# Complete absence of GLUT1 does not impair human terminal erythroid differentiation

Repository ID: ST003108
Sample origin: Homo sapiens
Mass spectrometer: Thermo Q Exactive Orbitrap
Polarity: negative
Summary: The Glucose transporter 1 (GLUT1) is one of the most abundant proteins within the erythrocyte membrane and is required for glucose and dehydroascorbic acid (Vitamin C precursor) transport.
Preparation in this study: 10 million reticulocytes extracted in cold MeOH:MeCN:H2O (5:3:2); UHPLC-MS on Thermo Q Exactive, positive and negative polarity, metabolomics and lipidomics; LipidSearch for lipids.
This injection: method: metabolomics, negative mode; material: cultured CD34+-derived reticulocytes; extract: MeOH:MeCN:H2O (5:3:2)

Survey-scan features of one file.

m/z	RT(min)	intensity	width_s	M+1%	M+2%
156.894	1.08	1.0e4	49	-	-
220.944	1.08	8.3e3	40	-	-
222.936	1.08	2.6e3	12	-	-
683.172	1.08	2.5e3	7	-	-
156.065	1.08	2.3e3	17	-	-
398.792	1.08	2.1e3	3	-	-
72.991	1.08	2.0e3	16	-	-
171.065	1.08	1.8e3	7	-	-
141.070	1.08	1.8e3	7	-	-
129.018	1.08	1.7e3	19	-	-
161.034	1.08	1.6e3	7	-	-
74.989	1.08	1.4e3	4	-	-
214.939	1.09	2.1e3	37	-	-
133.013	1.09	1.2e3	6	-	-
154.883	1.10	2.6e3	33	-	-
162.930	1.10	1.4e3	6	-	-
156.954	1.10	1.3e3	7	-	-
165.074	1.11	2.2e3	10	-	-
252.925	1.11	1.8e3	10	-	-
108.044	1.11	1.7e3	4	-	-
126.904	1.11	1.7e3	6	-	-
78.917	1.11	3.0e3	14	-	-
358.857	1.11	2.1e3	17	-	-
296.951	1.11	1.7e3	6	-	-
184.949	1.11	1.4e3	6	-	-
194.876	1.12	3.6e3	15	-	-
228.964	1.12	3.3e3	9	-	-
350.870	1.12	2.6e3	23	-	-
232.059	1.12	2.5e3	13	-	-
239.077	1.12	2.1e3	10	-	-
118.040	1.12	1.8e3	8	-	-
304.964	1.12	1.7e3	16	-	-
214.871	1.12	1.6e3	5	-	-
116.971	1.13	1.7e4	42	-	-
162.967	1.13	1.6e4	10	-	-
114.933	1.13	1.2e4	17	-	-
134.972	1.13	6.0e3	3	-	-
118.925	1.13	5.2e3	6	-	-
214.948	1.13	4.2e3	10	-	-
129.015	1.13	3.4e3	34	-	-
262.955	1.13	3.3e3	27	-	-
122.966	1.13	3.0e3	35	-	-
326.909	1.13	2.9e3	11	-	-
74.992	1.13	2.6e3	6	-	-
242.872	1.13	2.5e3	35	-	-
134.023	1.13	1.9e3	7	-	-
164.963	1.13	1.9e3	8	-	-
803.106	1.13	1.8e3	10	-	-
319.094	1.13	1.7e3	7	-	-
656.160	1.13	1.7e3	16	-	-
278.903	1.13	1.6e3	8	-	-
224.938	1.13	1.5e3	5	-	-
179.055	1.13	1.5e3	5	-	-
181.071	1.13	1.4e3	4	-	-
136.039	1.14	2.8e3	24	-	-
96.975	1.14	2.1e3	43	-	-
238.900	1.14	1.7e3	15	-	-
231.021	1.14	1.5e3	8	-	-
523.081	1.14	1.5e3	5	-	-
197.004	1.14	1.5e3	5	-	-
138.940	1.15	4.4e3	15	-	-
180.951	1.15	2.7e3	38	-	-
150.001	1.15	2.3e3	20	-	-
270.942	1.15	1.9e3	5	-	-
113.034	1.15	1.8e3	25	-	-
145.031	1.15	1.4e3	11	-	-
322.871	1.15	1.4e3	8	-	-
641.126	1.15	1.2e3	4	-	-
464.821	1.15	1.2e3	4	-	-
118.929	1.16	6.1e3	4	-	-
463.114	1.16	1.8e3	10	-	-
200.889	1.16	1.5e3	5	-	-
230.947	1.16	1.4e3	4	-	-
241.180	1.16	1.4e3	9	-	-
171.065	1.16	2.0e3	9	-	-
276.822	1.17	2.5e3	22	-	-
683.172	1.17	2.4e3	14	-	-
581.140	1.17	2.4e3	25	-	-
147.019	1.17	1.9e3	14	-	-
212.842	1.17	1.9e3	5	-	-
400.784	1.17	1.4e3	5	-	-
164.071	1.18	1.9e4	14	-	-
172.928	1.18	2.6e3	33	-	-
130.086	1.18	1.9e3	11	-	-
171.026	1.18	1.8e3	12	-	-
280.900	1.18	1.7e3	7	-	-
173.956	1.18	1.6e3	15	-	-
240.945	1.18	1.5e3	9	-	-
222.915	1.18	1.3e3	5	-	-
118.925	1.19	4.2e3	5	-	-
238.889	1.19	1.9e3	22	-	-
508.121	1.19	1.7e3	5	-	-
266.941	1.19	1.3e3	8	-	-
300.841	1.19	1.2e3	4	-	-
261.088	1.20	8.0e3	12	-	-
132.980	1.20	6.4e3	12	-	-
72.991	1.20	3.0e3	4	-	-
260.848	1.20	2.9e3	33	-	-
96.008	1.20	2.3e3	8	-	-
95.984	1.20	2.2e3	14	-	-
